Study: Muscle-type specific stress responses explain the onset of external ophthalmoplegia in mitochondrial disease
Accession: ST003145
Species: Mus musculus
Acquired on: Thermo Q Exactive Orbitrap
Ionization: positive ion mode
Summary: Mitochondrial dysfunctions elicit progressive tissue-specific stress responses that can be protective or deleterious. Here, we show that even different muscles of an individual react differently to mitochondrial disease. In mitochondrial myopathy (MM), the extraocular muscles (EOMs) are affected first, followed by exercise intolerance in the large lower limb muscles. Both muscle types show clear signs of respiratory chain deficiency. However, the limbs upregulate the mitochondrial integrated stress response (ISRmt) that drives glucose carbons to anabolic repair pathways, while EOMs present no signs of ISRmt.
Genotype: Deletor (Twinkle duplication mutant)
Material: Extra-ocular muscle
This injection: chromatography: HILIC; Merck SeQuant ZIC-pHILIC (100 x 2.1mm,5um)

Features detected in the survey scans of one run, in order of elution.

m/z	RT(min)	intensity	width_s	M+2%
381.071	6.88	2.1e5	23	-
232.111	6.88	9.6e4	23	-
234.206	6.90	1.4e5	27	-
85.028	6.94	1.7e5	9	-
83.060	6.95	2.2e6	14	-
144.096	6.97	1.7e5	20	-
205.120	6.97	1.6e5	8	-
122.075	6.99	2.9e5	26	-
120.081	6.99	2.3e5	18	-
262.111	7.01	9.4e4	11	-
408.209	7.03	1.4e5	37	-
202.155	7.03	1.2e5	9	-
59.073	7.05	1.9e5	12	-
78.066	7.07	1.3e5	19	-
132.138	7.07	1.3e5	28	-
256.175	7.07	9.7e4	40	-
237.097	7.09	3.1e5	27	-
176.139	7.09	3.1e5	18	-
261.127	7.09	2.4e5	42	-
381.085	7.09	1.6e5	26	-
86.096	7.11	1.7e6	7	-
62.037	7.11	1.2e6	29	-
85.028	7.11	2.5e5	9	-
103.070	7.11	1.6e5	26	-
144.097	7.11	1.3e5	13	-
58.065	7.13	5.2e5	22	-
146.106	7.13	1.3e5	27	-
205.121	7.15	2.2e5	15	-
186.185	7.15	1.5e5	48	-
197.059	7.17	2.3e5	21	-
166.053	7.17	1.9e5	18	-
122.069	7.17	1.8e5	29	-
455.188	7.17	1.2e5	14	-
359.103	7.19	2.1e6	56	-
60.990	7.19	1.4e5	23	-
61.043	7.21	2.9e5	19	-
254.123	7.21	1.7e5	21	-
259.079	7.21	1.2e5	16	-
61.050	7.21	1.2e5	20	-
204.102	7.21	1.1e5	11	-
309.227	7.21	1.0e5	29	-
61.091	7.21	9.7e4	13	-
268.104	7.23	5.2e5	7	-
192.160	7.23	4.8e5	7	-
85.028	7.23	4.0e5	7	-
364.136	7.23	3.6e5	27	-
104.107	7.23	3.2e5	6	-
219.086	7.23	2.9e5	37	-
246.206	7.23	1.7e5	11	-
397.059	7.23	1.4e5	22	-
83.060	7.25	2.2e6	14	-
61.045	7.25	1.6e5	8	-
61.042	7.27	5.7e5	7	-
184.064	7.27	2.9e5	18	-
132.096	7.27	2.8e5	19	-
688.155	7.27	1.2e5	41	-
140.143	7.27	1.1e5	36	-
222.170	7.27	1.1e5	8	-
58.065	7.29	7.9e5	9	-
228.098	7.29	5.4e5	33	-
112.051	7.29	4.6e5	32	-
328.223	7.29	4.3e5	40	-
361.099	7.29	1.2e5	32	-
205.121	7.31	5.0e5	8	-
368.191	7.32	5.2e5	20	-
132.096	7.32	4.3e5	16	-
200.237	7.32	2.4e5	34	-
118.081	7.32	1.5e5	10	-
204.096	7.32	1.3e5	6	-
60.081	7.32	1.1e5	12	-
100.112	7.32	9.5e4	13	-
129.102	7.32	9.2e4	17	-
59.073	7.36	4.0e5	13	-
266.151	7.36	2.9e5	24	-
412.234	7.36	1.2e5	13	-
141.066	7.38	3.9e5	22	-
264.124	7.40	1.6e5	57	-
391.284	7.40	1.3e5	10	-
149.117	7.42	3.5e5	56	-
118.091	7.42	1.4e5	19	-
134.081	7.42	1.3e5	16	-
214.099	7.42	1.1e5	10	-
159.076	7.42	9.4e4	6	-
58.065	7.44	1.2e6	9	-
205.120	7.44	1.1e6	14	-
222.113	7.44	1.7e5	12	-
239.149	7.44	1.4e5	25	-
202.053	7.44	1.3e5	5	-
61.042	7.46	5.1e5	5	-
100.112	7.46	1.9e5	5	-
279.159	7.46	1.6e5	13	-
514.312	7.46	1.3e5	9	-
308.182	7.48	5.5e5	13	-
490.198	7.48	3.9e5	13	-
133.099	7.48	3.4e5	23	-
183.102	7.48	1.9e5	22	-
343.190	7.48	1.4e5	15	-
310.176	7.48	1.4e5	15	-
172.133	7.48	1.2e5	14	-
116.107	7.50	8.1e5	24	-
370.234	7.50	7.7e5	19	-
132.106	7.50	5.0e5	19	-
276.155	7.50	4.3e5	16	-
60.081	7.50	2.0e5	9	-
200.165	7.50	1.0e5	15	-
145.061	7.52	1.2e6	17	-
59.073	7.52	7.5e5	9	-
173.129	7.52	4.9e5	15	-
193.143	7.52	3.8e5	24	-
646.287	7.52	2.1e5	6	-
73.065	7.52	2.0e5	24	-
263.196	7.52	1.9e5	9	-
105.074	7.52	1.6e5	13	-
132.062	7.52	1.4e5	9	-
419.315	7.52	1.3e5	22	-
83.060	7.54	2.3e6	19	-
85.028	7.54	2.0e6	8	-
189.087	7.54	1.7e6	16	-
162.076	7.54	1.4e6	17	-
102.055	7.54	1.1e6	20	-
132.097	7.54	5.5e5	20	-
172.061	7.54	1.8e5	14	-
172.116	7.56	3.7e5	15	-
60.081	7.56	3.7e5	7	-
213.123	7.56	3.0e5	9	-
117.102	7.56	1.5e5	19	-
84.044	7.58	5.3e5	20	-
100.112	7.58	4.7e5	6	-
203.890	7.58	2.6e5	9	-
165.076	7.58	2.3e5	17	-
174.112	7.58	1.9e5	13	-
133.108	7.58	1.7e5	15	-
331.002	7.58	1.6e5	19	-
209.092	7.60	3.1e5	17	-
228.196	7.60	2.4e5	15	-
148.060	7.60	2.4e5	24	-
204.105	7.62	9.9e5	12	-
151.096	7.62	5.0e5	77	-
217.107	7.64	2.8e5	14	-
204.201	7.65	1.9e6	9	-
59.073	7.65	1.6e6	8	-
204.042	7.65	1.2e6	8	-
204.153	7.65	1.2e6	10	-
327.008	7.65	4.3e5	27	-
138.066	7.65	3.1e5	20	-
75.100	7.65	2.5e5	29	-
139.018	7.65	2.2e5	10	-
204.107	7.67	1.9e6	20	-
59.072	7.67	4.0e5	15	-
146.980	7.67	3.0e5	15	-
319.115	7.69	2.7e5	14	-
59.069	7.69	1.5e5	7	-
156.138	7.71	1.7e6	21	-
204.142	7.71	1.7e6	13	-
102.091	7.71	1.2e6	22	-
120.102	7.71	1.1e6	16	-
162.112	7.71	3.2e5	22	-
145.050	7.73	1.5e6	21	-
100.112	7.73	8.8e5	14	-
203.813	7.73	7.2e5	16	-
251.185	7.73	2.9e5	66	-
407.238	7.75	5.2e5	8	-
204.356	7.75	4.8e5	24	-
60.081	7.77	8.7e5	16	-
172.116	7.77	3.2e5	10	-
203.891	7.79	5.6e5	20	-
128.076	7.79	5.0e5	19	-
128.070	7.79	4.2e5	10	-
84.081	7.81	3.3e5	36	-
118.081	7.83	1.6e6	7	-
58.064	7.83	8.7e5	19	-
136.097	7.83	6.9e5	21	-
124.087	7.83	4.4e5	33	-
86.032	7.85	3.3e5	19	-
321.202	7.87	1.5e6	14	-
184.064	7.87	4.9e5	15	-
118.082	7.89	2.0e6	6	-
202.119	7.89	4.6e5	21	-
119.083	7.91	1.9e6	6	-
395.153	7.91	1.5e6	14	-
112.051	7.93	5.0e5	12	-
118.120	7.94	8.6e5	7	-
174.149	7.94	6.1e5	19	-
380.131	7.94	2.7e5	6	-
137.050	7.96	1.5e6	17	-
269.076	7.96	8.3e5	13	-
386.167	7.96	6.8e5	9	-
87.100	7.96	5.1e5	10	-
59.684	7.96	3.1e5	20	-
212.090	7.96	2.6e5	5	-
144.138	7.98	1.9e6	24	-
269.101	7.98	6.7e5	15	-
251.185	7.98	3.2e5	15	-
116.071	7.98	2.9e5	10	-
270.085	8.00	1.2e6	20	-
118.051	8.02	9.1e5	22	-
118.096	8.02	5.8e5	16	-
165.076	8.02	4.5e5	21	-
398.166	8.02	3.2e5	16	-
203.048	8.02	3.1e5	19	-
